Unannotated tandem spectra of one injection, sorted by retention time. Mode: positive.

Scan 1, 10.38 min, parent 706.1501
mz & relative abundance \\
83.0857 & 3 \\
87.0411 & 3 \\
158.9577 & 3 \\
215.1449 & 5 \\
226.9526 & 3 \\
233.1764 & 3 \\
266.8404 & 3 \\
267.1790 & 3 \\
337.1058 & 7 \\
365.0054 & 3 \\
365.1352 & 100 \\
366.1371 & 33 \\
367.1402 & 7 \\
387.2349 & 3 \\
438.2883 & 3 \\
447.2893 & 5 \\
670.9634 & 3 \\
679.4509 & 3 \\
686.8036 & 38 \\
687.1378 & 41 \\
687.4797 & 15 \\
687.8091 & 9 \\
688.8185 & 3 \\
702.5277 & 4 \\
703.8164 & 8 \\
704.1800 & 4 \\
704.4818 & 15 \\
706.1451 & 58 \\

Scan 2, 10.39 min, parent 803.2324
mz & relative abundance \\
81.0290 & 6 \\
87.0428 & 7 \\
244.1654 & 8 \\
271.1535 & 5 \\
295.8633 & 5 \\
305.8721 & 4 \\
306.2131 & 5 \\
313.1949 & 5 \\
337.1115 & 6 \\
365.1304 & 5 \\
394.2422 & 5 \\
438.2836 & 4 \\
447.2932 & 6 \\
467.3232 & 5 \\
524.3354 & 5 \\
525.3579 & 4 \\
563.3655 & 5 \\
612.9133 & 5 \\
613.4164 & 5 \\
621.4221 & 4 \\
686.7985 & 7 \\
758.5449 & 4 \\
783.5310 & 6 \\
795.5587 & 8 \\
799.5615 & 5 \\
799.5966 & 6 \\
799.9161 & 5 \\
800.0254 & 4 \\
800.5501 & 6 \\
801.2244 & 35 \\
801.5710 & 24 \\
803.2234 & 100 \\

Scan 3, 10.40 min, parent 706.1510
mz & relative abundance \\
87.0421 & 6 \\
117.0892 & 12 \\
157.1206 & 3 \\
175.1310 & 5 \\
226.9522 & 3 \\
233.1681 & 3 \\
267.1718 & 3 \\
273.1767 & 3 \\
302.2096 & 3 \\
337.1050 & 3 \\
365.1360 & 100 \\
366.1400 & 11 \\
367.1494 & 4 \\
438.2810 & 3 \\
467.3044 & 3 \\
545.3720 & 3 \\
553.3815 & 3 \\
669.4442 & 3 \\
686.8035 & 24 \\
687.1371 & 21 \\
687.4700 & 18 \\
687.8118 & 11 \\
690.8068 & 3 \\
703.8149 & 8 \\
704.1530 & 6 \\
704.4824 & 17 \\
706.1495 & 72 \\

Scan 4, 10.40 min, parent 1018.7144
mz & relative abundance \\
88.0452 & 1 \\
99.0784 & 1 \\
101.0942 & 1 \\
117.0893 & 2 \\
157.1048 & 1 \\
175.1327 & 1 \\
331.2159 & 1 \\
389.2532 & 1 \\
429.2753 & 1 \\
447.2835 & 1 \\
505.3293 & 2 \\
563.3810 & 3 \\
621.4108 & 2 \\
622.4178 & 1 \\
679.4565 & 3 \\
680.4619 & 1 \\
737.5034 & 3 \\
738.5021 & 1 \\
795.5455 & 3 \\
796.5475 & 1 \\
853.5821 & 3 \\
853.6331 & 1 \\
854.5920 & 2 \\
911.6468 & 2 \\
912.6077 & 1 \\
913.6246 & 1 \\
995.7068 & 1 \\
1014.7570 & 1 \\
1015.1970 & 2 \\
1015.7095 & 2 \\
1016.1382 & 1 \\
1016.2325 & 9 \\
1016.5945 & 1 \\
1016.7319 & 12 \\
1017.0050 & 1 \\
1018.7086 & 100 \\

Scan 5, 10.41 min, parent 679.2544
mz & relative abundance \\
99.0785 & 8 \\
108.0847 & 5 \\
115.0745 & 5 \\
117.0911 & 8 \\
157.1195 & 5 \\
175.1326 & 5 \\
186.1249 & 9 \\
215.1414 & 8 \\
247.8312 & 7 \\
267.1771 & 10 \\
305.8769 & 5 \\
325.2129 & 5 \\
337.1036 & 49 \\
338.1096 & 8 \\
365.1347 & 100 \\
366.1364 & 28 \\
409.2719 & 8 \\
409.7693 & 4 \\
438.2885 & 8 \\
439.1988 & 5 \\
447.2875 & 7 \\
495.2644 & 8 \\
496.2760 & 5 \\
496.3295 & 6 \\
525.3459 & 7 \\
551.3333 & 7 \\
554.3754 & 5 \\
563.3781 & 5 \\
607.3918 & 8 \\
621.4212 & 5 \\
631.4051 & 5 \\
663.4499 & 10 \\
664.4623 & 12 \\
675.4579 & 5 \\
675.9523 & 6 \\
677.4098 & 24 \\

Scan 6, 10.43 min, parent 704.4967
mz & relative abundance \\
81.0305 & 7 \\
87.0423 & 11 \\
99.0800 & 7 \\
115.0745 & 9 \\
117.0895 & 7 \\
157.1242 & 4 \\
186.1225 & 4 \\
229.1381 & 7 \\
287.1834 & 4 \\
316.2041 & 5 \\
325.2222 & 5 \\
365.1358 & 100 \\
366.1390 & 24 \\
440.9693 & 4 \\
487.3063 & 4 \\
545.3601 & 5 \\
563.3747 & 5 \\
583.9219 & 4 \\
680.4783 & 4 \\
686.8038 & 8 \\
687.1415 & 13 \\
698.4728 & 5 \\
700.4866 & 4 \\
702.1239 & 4 \\
702.5008 & 7 \\
704.4946 & 17 \\

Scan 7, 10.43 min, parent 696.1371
mz & relative abundance \\
87.0426 & 21 \\
117.0924 & 8 \\
157.1114 & 11 \\
175.1314 & 8 \\
186.1212 & 11 \\
233.1614 & 8 \\
255.1548 & 9 \\
295.8534 & 10 \\
316.2151 & 10 \\
337.1077 & 16 \\
404.2769 & 9 \\
467.3163 & 9 \\
487.3297 & 8 \\
495.8236 & 11 \\
559.5213 & 16 \\
560.5364 & 8 \\
561.3829 & 8 \\
617.9680 & 8 \\
663.5179 & 9 \\
679.4651 & 15 \\
692.4679 & 23 \\
692.8008 & 11 \\
693.1380 & 15 \\
693.4644 & 24 \\
693.7806 & 8 \\
694.4906 & 12 \\
696.1385 & 100 \\

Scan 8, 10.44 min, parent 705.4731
mz & relative abundance \\
81.0320 & 6 \\
87.0426 & 15 \\
117.0893 & 13 \\
229.1376 & 5 \\
247.8259 & 5 \\
285.8489 & 5 \\
302.2105 & 5 \\
306.2142 & 6 \\
325.2105 & 6 \\
337.1031 & 6 \\
345.2143 & 6 \\
363.9136 & 6 \\
365.0857 & 6 \\
365.1352 & 99 \\
366.1375 & 21 \\
367.1364 & 7 \\
389.2500 & 5 \\
445.2910 & 7 \\
447.2959 & 5 \\
525.3516 & 7 \\
583.9108 & 5 \\
622.4229 & 6 \\
686.7997 & 10 \\
687.1345 & 9 \\
687.4744 & 12 \\
698.4712 & 8 \\
701.7415 & 6 \\
702.5105 & 5 \\
703.8209 & 16 \\
705.4708 & 100 \\

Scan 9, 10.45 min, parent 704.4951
mz & relative abundance \\
81.0288 & 7 \\
87.0432 & 12 \\
117.0891 & 9 \\
175.1341 & 6 \\
186.1237 & 7 \\
203.1295 & 5 \\
247.8339 & 6 \\
305.8721 & 9 \\
365.1345 & 100 \\
366.1337 & 11 \\
379.2324 & 5 \\
389.2444 & 5 \\
447.2972 & 6 \\
545.3683 & 7 \\
621.4241 & 5 \\
687.1290 & 5 \\
690.1315 & 7 \\
701.4019 & 5 \\
701.7980 & 5 \\
702.4968 & 8 \\
702.8401 & 5 \\

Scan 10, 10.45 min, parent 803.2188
mz & relative abundance \\
87.0432 & 5 \\
117.0933 & 4 \\
247.8286 & 5 \\
267.1772 & 5 \\
342.2173 & 3 \\
362.9254 & 4 \\
390.2571 & 5 \\
447.2990 & 6 \\
583.3880 & 6 \\
670.4460 & 6 \\
679.4691 & 6 \\
735.4653 & 4 \\
737.5295 & 4 \\
784.2437 & 4 \\
795.5379 & 4 \\
795.8727 & 5 \\
795.9152 & 4 \\
799.4830 & 4 \\
799.5665 & 3 \\
800.0260 & 4 \\
800.5459 & 19 \\
800.7173 & 4 \\
800.8606 & 6 \\
800.9865 & 5 \\
801.2342 & 15 \\
801.5789 & 11 \\
803.2196 & 100 \\

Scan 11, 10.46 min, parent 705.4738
mz & relative abundance \\
81.0298 & 6 \\
87.0412 & 11 \\
117.0897 & 10 \\
157.1204 & 6 \\
175.1299 & 10 \\
186.1230 & 7 \\
200.1203 & 10 \\
235.1640 & 5 \\
244.1629 & 7 \\
247.8263 & 6 \\
287.1911 & 6 \\
305.8708 & 8 \\
344.9047 & 6 \\
365.1361 & 92 \\
366.1375 & 15 \\
389.2535 & 6 \\
438.2840 & 6 \\
505.3328 & 10 \\
621.4120 & 5 \\
686.7989 & 8 \\
687.1361 & 11 \\
698.8107 & 7 \\
699.1588 & 6 \\
703.1777 & 5 \\
703.5410 & 6 \\
703.8194 & 10 \\
705.4719 & 100 \\

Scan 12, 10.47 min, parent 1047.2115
mz & relative abundance \\
87.0434 & 9 \\
117.0918 & 3 \\
133.9775 & 2 \\
175.1312 & 2 \\
215.1423 & 2 \\
387.2540 & 2 \\
398.2721 & 3 \\
400.7563 & 3 \\
447.3112 & 2 \\
470.3120 & 2 \\
649.4335 & 3 \\
705.4713 & 2 \\
737.5147 & 2 \\
795.5363 & 2 \\
796.5402 & 2 \\
851.7051 & 2 \\
853.5654 & 2 \\
881.5860 & 2 \\
969.6671 & 2 \\
995.2050 & 2 \\
995.6516 & 2 \\
1010.1750 & 2 \\
1018.6949 & 2 \\
1019.1978 & 2 \\
1023.7095 & 5 \\
1024.1984 & 5 \\
1024.7108 & 4 \\
1025.2024 & 2 \\
1042.7635 & 2 \\
1043.2446 & 4 \\
1044.2314 & 13 \\
1044.7314 & 26 \\
1045.2393 & 20 \\
1045.5739 & 3 \\
1045.6681 & 2 \\
1047.2163 & 100 \\

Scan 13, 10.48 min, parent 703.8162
mz & relative abundance \\
87.0427 & 32 \\
115.0745 & 13 \\
117.0896 & 39 \\
157.1217 & 14 \\
186.1223 & 11 \\
200.1232 & 11 \\
233.1768 & 15 \\
247.8322 & 15 \\
305.8695 & 15 \\
365.1361 & 100 \\
366.1390 & 12 \\
389.2494 & 10 \\
429.2841 & 11 \\
447.3000 & 12 \\
496.3292 & 12 \\
505.3309 & 11 \\
545.3576 & 10 \\
554.8643 & 12 \\
621.4283 & 12 \\
699.4777 & 14 \\
699.9869 & 22 \\
700.4888 & 12 \\
702.1647 & 13 \\
703.8254 & 32 \\

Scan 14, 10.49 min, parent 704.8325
mz & relative abundance \\
81.0320 & 8 \\
87.0424 & 29 \\
99.0784 & 11 \\
117.0895 & 35 \\
157.1187 & 13 \\
175.1300 & 10 \\
233.1750 & 9 \\
244.1582 & 12 \\
247.8287 & 11 \\
267.1739 & 8 \\
302.2050 & 11 \\
331.2186 & 9 \\
363.9137 & 11 \\
365.1355 & 100 \\
366.1402 & 20 \\
389.2477 & 9 \\
438.2935 & 14 \\
467.3157 & 9 \\
467.8053 & 8 \\
505.3392 & 8 \\
621.4172 & 13 \\
679.4539 & 16 \\
686.8061 & 14 \\
699.4991 & 8 \\
704.8375 & 39 \\

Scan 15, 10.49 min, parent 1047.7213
mz & relative abundance \\
87.0410 & 4 \\
117.0905 & 4 \\
175.1306 & 2 \\
203.1247 & 2 \\
206.1340 & 2 \\
256.1615 & 1 \\
314.2053 & 2 \\
331.2088 & 2 \\
374.2498 & 1 \\
563.3766 & 2 \\
591.3894 & 2 \\
621.4377 & 2 \\
679.4696 & 3 \\
737.5051 & 3 \\
795.5527 & 2 \\
851.5718 & 2 \\
853.5903 & 2 \\
853.6410 & 2 \\
912.6381 & 2 \\
954.8143 & 1 \\
967.3605 & 2 \\
1018.6870 & 3 \\
1019.2028 & 3 \\
1023.7105 & 4 \\
1024.1880 & 6 \\
1024.7047 & 3 \\
1038.1160 & 2 \\
1043.8047 & 3 \\
1044.2233 & 9 \\
1044.7523 & 12 \\
1045.1609 & 2 \\
1045.2427 & 15 \\
1045.5889 & 2 \\
1045.7560 & 17 \\
1045.9703 & 2 \\
1047.7216 & 100 \\

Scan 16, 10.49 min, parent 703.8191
mz & relative abundance \\
81.0295 & 29 \\
87.0426 & 64 \\
99.0801 & 21 \\
117.0891 & 43 \\
157.1198 & 12 \\
175.1328 & 24 \\
186.1262 & 23 \\
203.1282 & 17 \\
215.1420 & 19 \\
229.1415 & 12 \\
244.1686 & 13 \\
267.1788 & 19 \\
287.1889 & 13 \\
305.8716 & 17 \\
313.2015 & 12 \\
331.2069 & 15 \\
363.9139 & 23 \\
365.1349 & 100 \\
366.1404 & 19 \\
409.2560 & 12 \\
421.9519 & 13 \\
438.2862 & 14 \\
447.2926 & 18 \\
467.3017 & 16 \\
496.8282 & 14 \\
525.3558 & 13 \\
563.3776 & 12 \\
621.4116 & 16 \\
699.9793 & 13 \\
703.8128 & 33 \\

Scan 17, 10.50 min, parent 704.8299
mz & relative abundance \\
81.0293 & 21 \\
87.0416 & 29 \\
99.0789 & 22 \\
101.0947 & 19 \\
117.0888 & 20 \\
157.1208 & 14 \\
175.1322 & 13 \\
186.1267 & 16 \\
200.1198 & 14 \\
233.1734 & 11 \\
244.1625 & 11 \\
267.1768 & 19 \\
286.8630 & 13 \\
306.2080 & 15 \\
325.2200 & 22 \\
363.9096 & 10 \\
365.1337 & 100 \\
366.1400 & 13 \\
371.2350 & 10 \\
447.2861 & 10 \\
467.3114 & 15 \\
554.3722 & 10 \\
563.3728 & 12 \\
603.4122 & 10 \\
621.4195 & 16 \\
679.4590 & 21 \\
698.8156 & 10 \\
699.4904 & 10 \\
702.5018 & 11 \\
704.8278 & 61 \\

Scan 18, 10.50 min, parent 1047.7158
mz & relative abundance \\
87.0429 & 9 \\
99.0784 & 2 \\
145.0824 & 1 \\
203.1258 & 3 \\
261.1699 & 1 \\
389.2494 & 1 \\
429.2824 & 2 \\
430.2776 & 1 \\
447.2994 & 2 \\
503.3163 & 2 \\
505.3362 & 1 \\
622.4187 & 2 \\
679.4484 & 3 \\
737.4943 & 1 \\
795.5449 & 2 \\
796.5392 & 1 \\
853.5936 & 1 \\
875.6519 & 1 \\
887.0955 & 1 \\
911.6113 & 1 \\
998.6997 & 1 \\
1008.9440 & 1 \\
1011.1772 & 1 \\
1023.6954 & 4 \\
1024.2076 & 1 \\
1024.6879 & 2 \\
1043.7562 & 1 \\
1044.2242 & 9 \\
1044.7346 & 14 \\
1044.8773 & 1 \\
1045.2294 & 15 \\
1045.7405 & 16 \\
1046.1150 & 2 \\
1047.7208 & 100 \\

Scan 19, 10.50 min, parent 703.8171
mz & relative abundance \\
81.0314 & 25 \\
87.0418 & 56 \\
99.0793 & 30 \\
101.0924 & 20 \\
117.0892 & 51 \\
175.1300 & 29 \\
186.1222 & 18 \\
233.1722 & 24 \\
273.1819 & 29 \\
305.8688 & 27 \\
306.2000 & 18 \\
331.2146 & 16 \\
365.1342 & 100 \\
366.1375 & 19 \\
380.2430 & 16 \\
389.2560 & 23 \\
429.2813 & 17 \\
438.2932 & 26 \\
438.7887 & 21 \\
447.2915 & 22 \\
467.3036 & 20 \\
505.3341 & 25 \\
554.8754 & 15 \\
582.3856 & 15 \\
583.3938 & 14 \\
621.4141 & 15 \\
679.4626 & 44 \\
699.1522 & 21 \\
700.4702 & 18 \\
703.8180 & 48 \\

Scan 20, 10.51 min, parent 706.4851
mz & relative abundance \\
81.0292 & 3 \\
87.0428 & 5 \\
101.0949 & 2 \\
117.0901 & 4 \\
175.1297 & 2 \\
186.1253 & 2 \\
215.1444 & 2 \\
233.1739 & 2 \\
247.8333 & 2 \\
267.1736 & 2 \\
273.1841 & 2 \\
305.8712 & 2 \\
325.2186 & 2 \\
344.9055 & 1 \\
363.9163 & 2 \\
365.1348 & 14 \\
366.1421 & 3 \\
383.2628 & 1 \\
389.2485 & 2 \\
438.2838 & 3 \\
447.2949 & 2 \\
467.3149 & 2 \\
467.8128 & 2 \\
496.3376 & 2 \\
505.3315 & 2 \\
563.3687 & 2 \\
621.4124 & 2 \\
679.4556 & 2 \\
699.1672 & 2 \\
703.8132 & 3 \\
704.1526 & 4 \\
704.4879 & 10 \\
704.8290 & 9 \\
704.9647 & 2 \\
706.4840 & 100 \\

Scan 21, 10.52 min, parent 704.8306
mz & relative abundance \\
81.0293 & 18 \\
87.0417 & 50 \\
117.0897 & 40 \\
175.1329 & 20 \\
186.1242 & 23 \\
215.1438 & 17 \\
233.1755 & 32 \\
267.1771 & 14 \\
305.8736 & 16 \\
325.2192 & 27 \\
344.9011 & 16 \\
365.1341 & 100 \\
366.1389 & 27 \\
389.2596 & 13 \\
409.2658 & 28 \\
447.3016 & 18 \\
467.3069 & 17 \\
496.3265 & 21 \\
505.3389 & 15 \\
554.3774 & 13 \\
563.3754 & 22 \\
621.4163 & 25 \\
679.4556 & 20 \\
699.1636 & 16 \\
702.4849 & 14 \\
704.8300 & 36 \\

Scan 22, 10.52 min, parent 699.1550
mz & relative abundance \\
81.0298 & 49 \\
87.0420 & 64 \\
99.0790 & 50 \\
115.0739 & 21 \\
117.0907 & 56 \\
175.1313 & 48 \\
186.1253 & 20 \\
214.1341 & 22 \\
233.1740 & 52 \\
244.1678 & 24 \\
247.8298 & 33 \\
267.1744 & 41 \\
273.1882 & 22 \\
305.8699 & 27 \\
325.2147 & 20 \\
380.2482 & 20 \\
380.7532 & 22 \\
389.2490 & 39 \\
409.2690 & 32 \\
409.7674 & 23 \\
438.2865 & 31 \\
447.2898 & 55 \\
467.3102 & 29 \\
496.3247 & 28 \\
505.3353 & 25 \\
559.5116 & 38 \\
560.5128 & 36 \\
563.3687 & 38 \\
621.4203 & 48 \\
679.4616 & 25 \\
695.4892 & 27 \\
695.7238 & 23 \\
696.1318 & 61 \\
696.4649 & 100 \\
696.7992 & 70 \\
697.1390 & 37 \\

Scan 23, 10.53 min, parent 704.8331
mz & relative abundance \\
81.0309 & 16 \\
87.0423 & 23 \\
99.0786 & 22 \\
117.0895 & 23 \\
175.1327 & 21 \\
215.1462 & 14 \\
244.1671 & 18 \\
247.8355 & 14 \\
267.1792 & 15 \\
273.1856 & 22 \\
305.8701 & 26 \\
325.2179 & 15 \\
365.1357 & 100 \\
389.2565 & 21 \\
409.2652 & 16 \\
438.2910 & 16 \\
447.2968 & 18 \\
467.3148 & 16 \\
496.3316 & 14 \\
496.8396 & 13 \\
505.3377 & 13 \\
563.3709 & 16 \\
621.4145 & 22 \\
679.4630 & 18 \\
680.4623 & 12 \\
704.8301 & 63 \\

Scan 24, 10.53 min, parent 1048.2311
mz & relative abundance \\
81.0311 & 2 \\
87.0425 & 4 \\
117.0885 & 1 \\
215.1581 & 2 \\
233.1719 & 1 \\
371.2498 & 1 \\
411.2756 & 2 \\
447.2956 & 1 \\
448.2996 & 1 \\
505.3323 & 1 \\
661.4510 & 1 \\
679.4697 & 3 \\
680.4823 & 2 \\
737.5127 & 1 \\
795.5357 & 1 \\
796.5435 & 1 \\
853.5845 & 2 \\
911.6423 & 1 \\
965.7016 & 1 \\
970.6591 & 2 \\
1023.7020 & 2 \\
1024.2266 & 3 \\
1024.7166 & 3 \\
1027.7356 & 1 \\
1044.2319 & 9 \\
1044.7325 & 11 \\
1045.2458 & 9 \\
1045.6368 & 3 \\
1045.7495 & 12 \\
1046.1836 & 2 \\
1046.2577 & 8 \\
1046.4951 & 2 \\
1046.7089 & 43 \\
1048.2311 & 100 \\

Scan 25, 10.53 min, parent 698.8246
mz & relative abundance \\
87.0432 & 56 \\
99.0778 & 46 \\
117.0896 & 100 \\
157.1230 & 24 \\
175.1296 & 40 \\
186.1242 & 32 \\
233.1721 & 32 \\
244.1666 & 37 \\
247.8274 & 25 \\
273.1871 & 36 \\
305.8736 & 45 \\
331.2089 & 24 \\
371.2315 & 22 \\
380.2471 & 39 \\
389.2526 & 68 \\
409.7680 & 28 \\
429.2852 & 42 \\
438.2908 & 27 \\
467.3159 & 36 \\
496.3257 & 27 \\
505.3429 & 31 \\
525.3539 & 21 \\
554.3939 & 28 \\
559.5167 & 47 \\
560.5175 & 25 \\
563.3834 & 23 \\
670.4621 & 22 \\
679.4625 & 26 \\
695.2331 & 20 \\
695.4655 & 32 \\
695.7455 & 22 \\
695.9661 & 37 \\
696.1396 & 45 \\
696.4771 & 64 \\
696.7988 & 27 \\
697.1422 & 29 \\

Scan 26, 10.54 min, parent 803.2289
mz & relative abundance \\
87.0408 & 7 \\
117.0904 & 7 \\
157.1047 & 4 \\
302.2112 & 4 \\
311.8680 & 4 \\
337.1035 & 5 \\
344.9116 & 3 \\
345.1939 & 4 \\
438.7875 & 3 \\
447.2877 & 4 \\
467.3179 & 4 \\
525.3552 & 8 \\
554.3775 & 4 \\
555.3737 & 3 \\
641.4306 & 5 \\
641.9338 & 3 \\
703.5228 & 4 \\
738.4941 & 5 \\
795.5520 & 8 \\
799.5621 & 7 \\
800.5392 & 3 \\
800.5843 & 7 \\
800.8887 & 5 \\
800.9988 & 3 \\
801.2385 & 7 \\
801.5718 & 14 \\
803.2228 & 100 \\

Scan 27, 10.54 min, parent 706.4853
mz & relative abundance \\
81.0301 & 1 \\
87.0420 & 2 \\
99.0799 & 2 \\
101.0951 & 1 \\
117.0904 & 3 \\
157.1224 & 1 \\
175.1323 & 2 \\
186.1227 & 2 \\
233.1694 & 2 \\
247.8295 & 2 \\
267.1753 & 2 \\
305.8711 & 2 \\
306.2072 & 2 \\
325.2154 & 2 \\
344.8997 & 2 \\
365.1361 & 12 \\
366.1370 & 3 \\
383.2621 & 1 \\
389.2526 & 2 \\
409.2706 & 3 \\
438.2879 & 2 \\
447.2970 & 2 \\
467.3091 & 3 \\
496.3307 & 2 \\
505.3351 & 2 \\
525.3509 & 2 \\
621.4181 & 2 \\
679.4675 & 2 \\
699.1614 & 2 \\
703.8183 & 2 \\
704.1555 & 3 \\
704.4980 & 7 \\
704.8342 & 6 \\
706.4863 & 100 \\

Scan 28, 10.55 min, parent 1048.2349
mz & relative abundance \\
87.0432 & 2 \\
117.0900 & 2 \\
157.1032 & 2 \\
175.1311 & 2 \\
313.2022 & 1 \\
365.1368 & 1 \\
389.2481 & 2 \\
447.2985 & 1 \\
505.3423 & 2 \\
506.3420 & 1 \\
563.3772 & 1 \\
621.4222 & 3 \\
680.4681 & 3 \\
795.5486 & 2 \\
853.5858 & 2 \\
911.6296 & 2 \\
913.6374 & 1 \\
940.7775 & 1 \\
969.6595 & 1 \\
1023.6998 & 1 \\
1024.2081 & 1 \\
1024.6652 & 2 \\
1024.7223 & 1 \\
1025.2112 & 1 \\
1036.7644 & 1 \\
1044.2274 & 3 \\
1044.7284 & 7 \\
1045.2474 & 15 \\
1045.5514 & 1 \\
1045.7534 & 15 \\
1046.2581 & 9 \\
1046.5111 & 1 \\
1046.7046 & 36 \\
1048.2303 & 100 \\

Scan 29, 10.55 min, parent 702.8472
mz & relative abundance \\
81.0299 & 28 \\
87.0425 & 40 \\
99.0791 & 44 \\
117.0891 & 77 \\
175.1316 & 43 \\
186.1225 & 24 \\
215.1477 & 25 \\
233.1729 & 32 \\
247.8283 & 29 \\
267.1759 & 32 \\
273.1875 & 32 \\
287.1971 & 28 \\
305.8746 & 43 \\
325.2131 & 23 \\
365.1338 & 100 \\
389.2520 & 29 \\
438.2901 & 43 \\
447.2963 & 55 \\
467.3072 & 45 \\
467.8185 & 41 \\
496.8384 & 23 \\
505.3375 & 56 \\
525.8484 & 28 \\
554.3746 & 36 \\
563.3763 & 29 \\
621.4210 & 43 \\
679.4671 & 51 \\
680.4597 & 25 \\
699.4785 & 48 \\
699.9709 & 43 \\
700.4940 & 28 \\

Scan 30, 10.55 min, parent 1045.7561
mz & relative abundance \\
81.0284 & 9 \\
87.0429 & 40 \\
99.0802 & 12 \\
106.1469 & 9 \\
115.0706 & 9 \\
117.0905 & 14 \\
157.1208 & 12 \\
175.1312 & 11 \\
215.1407 & 10 \\
273.1857 & 10 \\
331.2097 & 11 \\
389.2526 & 11 \\
448.3117 & 8 \\
505.3285 & 8 \\
563.3772 & 28 \\
621.4292 & 15 \\
679.4662 & 29 \\
737.5050 & 26 \\
738.5142 & 11 \\
765.4982 & 10 \\
795.5543 & 11 \\
853.5873 & 12 \\
854.5986 & 11 \\
911.6363 & 12 \\
912.6193 & 10 \\
913.6407 & 8 \\
969.6707 & 19 \\
1023.6870 & 10 \\
1024.2026 & 14 \\
1027.7073 & 13 \\
1030.7073 & 8 \\
1042.7777 & 11 \\
1043.2810 & 10 \\
1044.2318 & 81 \\
1045.7546 & 100 \\

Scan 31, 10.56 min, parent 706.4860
mz & relative abundance \\
81.0298 & 2 \\
87.0430 & 2 \\
99.0795 & 2 \\
117.0896 & 3 \\
157.1030 & 1 \\
157.1212 & 1 \\
175.1331 & 2 \\
186.1251 & 2 \\
233.1722 & 2 \\
244.1629 & 1 \\
267.1786 & 2 \\
273.1836 & 2 \\
305.8733 & 3 \\
325.2184 & 2 \\
365.1364 & 8 \\
366.1371 & 2 \\
389.2505 & 3 \\
409.2694 & 2 \\
438.2838 & 2 \\
438.7938 & 2 \\
447.2927 & 2 \\
467.3183 & 2 \\
467.8120 & 1 \\
496.3293 & 2 \\
505.3351 & 2 \\
525.3508 & 2 \\
554.3722 & 1 \\
563.3752 & 2 \\
621.4189 & 2 \\
679.4617 & 3 \\
699.1595 & 1 \\
703.8156 & 2 \\
704.1525 & 2 \\
704.4963 & 6 \\
704.8350 & 7 \\
706.4868 & 100 \\

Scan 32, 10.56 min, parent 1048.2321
mz & relative abundance \\
87.0419 & 3 \\
115.0729 & 1 \\
117.0893 & 1 \\
157.1229 & 1 \\
175.1306 & 1 \\
389.2502 & 2 \\
417.2488 & 1 \\
505.3369 & 1 \\
563.3829 & 1 \\
564.3758 & 1 \\
621.4242 & 2 \\
679.4622 & 2 \\
680.4457 & 1 \\
737.5042 & 3 \\
777.5431 & 1 \\
795.5363 & 3 \\
796.5365 & 1 \\
853.5878 & 3 \\
911.6365 & 2 \\
969.6837 & 1 \\
970.6733 & 1 \\
995.6678 & 1 \\
1023.6968 & 1 \\
1023.7789 & 1 \\
1024.2013 & 2 \\
1024.7032 & 1 \\
1028.7141 & 1 \\
1044.2544 & 3 \\
1044.7307 & 4 \\
1045.2504 & 10 \\
1045.6467 & 1 \\
1045.7574 & 10 \\
1046.0829 & 1 \\
1046.2548 & 7 \\
1046.7091 & 22 \\
1048.2327 & 100 \\

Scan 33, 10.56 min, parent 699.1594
mz & relative abundance \\
81.0297 & 50 \\
87.0438 & 73 \\
99.0791 & 85 \\
115.0747 & 44 \\
117.0896 & 100 \\
175.1338 & 84 \\
186.1217 & 52 \\
233.1783 & 39 \\
244.1680 & 33 \\
247.8269 & 42 \\
255.1585 & 45 \\
273.1878 & 44 \\
322.2107 & 29 \\
325.2236 & 26 \\
351.2231 & 28 \\
371.2371 & 29 \\
380.2504 & 38 \\
389.2551 & 60 \\
409.2617 & 38 \\
429.2843 & 28 \\
438.2913 & 74 \\
447.2947 & 87 \\
467.3135 & 61 \\
467.8109 & 46 \\
496.8274 & 28 \\
505.3365 & 46 \\
506.3387 & 36 \\
525.3508 & 52 \\
554.3740 & 31 \\
559.5106 & 27 \\
560.5224 & 39 \\
563.3739 & 50 \\
583.3948 & 32 \\
621.4252 & 48 \\
679.4643 & 76 \\
696.4703 & 44 \\

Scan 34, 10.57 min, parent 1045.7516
mz & relative abundance \\
101.0934 & 7 \\
117.0901 & 10 \\
157.1062 & 6 \\
157.1241 & 8 \\
175.1330 & 13 \\
341.2025 & 8 \\
389.2513 & 8 \\
447.2892 & 11 \\
505.3142 & 7 \\
563.3777 & 15 \\
564.3729 & 6 \\
621.4124 & 15 \\
679.4625 & 17 \\
737.4993 & 19 \\
738.4979 & 11 \\
795.5412 & 18 \\
796.5435 & 12 \\
803.2253 & 8 \\
853.5748 & 21 \\
911.6261 & 13 \\
912.6425 & 9 \\
969.6749 & 15 \\
970.6858 & 10 \\
1023.7566 & 8 \\
1024.1969 & 11 \\
1042.2610 & 7 \\
1042.7479 & 8 \\
1043.2736 & 14 \\
1044.2279 & 36 \\
1045.7562 & 100 \\

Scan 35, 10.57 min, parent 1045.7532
mz & relative abundance \\
87.0420 & 17 \\
99.0806 & 8 \\
117.0906 & 20 \\
175.1337 & 9 \\
273.1609 & 4 \\
389.2489 & 9 \\
447.2975 & 6 \\
505.3358 & 7 \\
506.3482 & 4 \\
514.8508 & 4 \\
563.3813 & 8 \\
621.4130 & 10 \\
679.4673 & 7 \\
680.4539 & 4 \\
737.4998 & 14 \\
738.5128 & 6 \\
739.5035 & 5 \\
795.5397 & 8 \\
796.5435 & 5 \\
835.5756 & 4 \\
851.5684 & 4 \\
853.5790 & 11 \\
911.6227 & 11 \\
961.1827 & 4 \\
969.6845 & 6 \\
1023.6903 & 6 \\
1024.2137 & 4 \\
1025.1884 & 4 \\
1027.7085 & 7 \\
1042.2241 & 4 \\
1042.7926 & 8 \\
1043.2892 & 5 \\
1044.2263 & 25 \\
1045.7565 & 100 \\

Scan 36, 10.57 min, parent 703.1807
mz & relative abundance \\
87.0429 & 77 \\
99.0789 & 87 \\
101.0937 & 53 \\
117.0900 & 74 \\
157.1224 & 41 \\
186.1251 & 38 \\
215.1467 & 58 \\
233.1762 & 40 \\
267.1800 & 41 \\
273.1862 & 39 \\
286.8565 & 39 \\
305.8713 & 46 \\
306.2015 & 50 \\
325.2191 & 55 \\
365.1367 & 100 \\
389.2508 & 81 \\
409.2644 & 46 \\
409.7697 & 36 \\
438.2875 & 61 \\
438.7910 & 37 \\
447.2901 & 74 \\
467.3122 & 73 \\
496.3335 & 63 \\
505.3335 & 73 \\
525.3567 & 49 \\
563.3756 & 77 \\
621.4202 & 84 \\
679.4606 & 74 \\
699.4778 & 41 \\
699.9834 & 38 \\

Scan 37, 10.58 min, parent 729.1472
mz & relative abundance \\
101.0697 & 3 \\
117.0826 & 3 \\
277.1813 & 3 \\
331.2109 & 2 \\
337.0973 & 4 \\
365.1298 & 5 \\
405.2720 & 2 \\
602.1621 & 3 \\
669.2455 & 2 \\
681.9609 & 2 \\
685.2797 & 3 \\
685.4375 & 100 \\
686.4407 & 47 \\
686.7803 & 4 \\
687.4393 & 8 \\
688.4307 & 2 \\
704.4713 & 4 \\
705.4592 & 4 \\
706.1532 & 48 \\
706.4854 & 39 \\
706.8121 & 25 \\
707.1546 & 13 \\
707.4658 & 4 \\
711.1653 & 3 \\
725.5117 & 7 \\
725.6052 & 4 \\
725.8270 & 12 \\
725.9848 & 2 \\
726.0414 & 3 \\
726.1530 & 7 \\
726.4738 & 6 \\
726.5139 & 4 \\
726.5929 & 3 \\
726.8376 & 5 \\
727.1640 & 3 \\
727.4742 & 16 \\

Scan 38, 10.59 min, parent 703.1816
mz & relative abundance \\
81.0290 & 54 \\
87.0427 & 50 \\
99.0785 & 57 \\
101.0945 & 44 \\
117.0883 & 72 \\
157.1184 & 43 \\
175.1336 & 38 \\
186.1254 & 43 \\
215.1460 & 43 \\
233.1753 & 58 \\
247.8290 & 37 \\
267.1759 & 34 \\
273.1845 & 35 \\
305.8740 & 57 \\
325.2194 & 62 \\
365.1362 & 100 \\
389.2508 & 44 \\
409.2654 & 39 \\
438.2877 & 62 \\
447.2924 & 55 \\
467.3110 & 46 \\
496.3279 & 60 \\
505.3338 & 59 \\
525.3520 & 46 \\
554.3734 & 36 \\
563.3748 & 44 \\
621.4177 & 47 \\
679.4601 & 68 \\
698.8265 & 43 \\
699.1532 & 44 \\
699.4850 & 54 \\

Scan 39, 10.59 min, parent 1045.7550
mz & relative abundance \\
87.0433 & 25 \\
99.0797 & 13 \\
115.0746 & 10 \\
117.0893 & 29 \\
157.1133 & 10 \\
175.1280 & 13 \\
177.1189 & 8 \\
186.1197 & 8 \\
197.1123 & 7 \\
447.2918 & 20 \\
505.3389 & 12 \\
563.3763 & 11 \\
619.4075 & 7 \\
621.4214 & 12 \\
622.4366 & 7 \\
679.4658 & 29 \\
680.4619 & 7 \\
706.4871 & 7 \\
737.5054 & 12 \\
738.4963 & 7 \\
795.5391 & 17 \\
796.5413 & 12 \\
797.5511 & 9 \\
853.5916 & 25 \\
854.5923 & 22 \\
911.6324 & 10 \\
969.6638 & 15 \\
970.6573 & 10 \\
1023.6812 & 7 \\
1024.2020 & 12 \\
1034.2461 & 7 \\
1043.2694 & 8 \\
1043.7784 & 10 \\
1044.2262 & 20 \\
1045.7594 & 100 \\

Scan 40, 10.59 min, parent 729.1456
mz & relative abundance \\
87.0423 & 6 \\
89.0587 & 3 \\
213.1092 & 3 \\
351.7398 & 4 \\
389.2480 & 3 \\
400.4539 & 4 \\
501.5050 & 3 \\
685.3651 & 5 \\
685.4330 & 100 \\
686.3719 & 5 \\
686.4391 & 57 \\
687.4363 & 13 \\
703.4360 & 3 \\
705.5006 & 4 \\
706.1481 & 39 \\
706.3674 & 4 \\
706.4832 & 66 \\
706.8184 & 37 \\
706.9559 & 3 \\
707.1576 & 23 \\
707.3556 & 3 \\
707.4883 & 11 \\
713.8358 & 3 \\
716.2034 & 5 \\
725.1570 & 4 \\
725.4806 & 11 \\
725.5817 & 8 \\
725.8322 & 15 \\
726.0188 & 4 \\
726.1671 & 8 \\
726.5034 & 4 \\
726.5892 & 5 \\
727.0049 & 4 \\
727.3257 & 5 \\
727.4788 & 25 \\
727.5755 & 4 \\

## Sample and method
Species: Homo sapiens
Mass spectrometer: maXis
Sample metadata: material: feces
Title: Danone fermentation study
Repository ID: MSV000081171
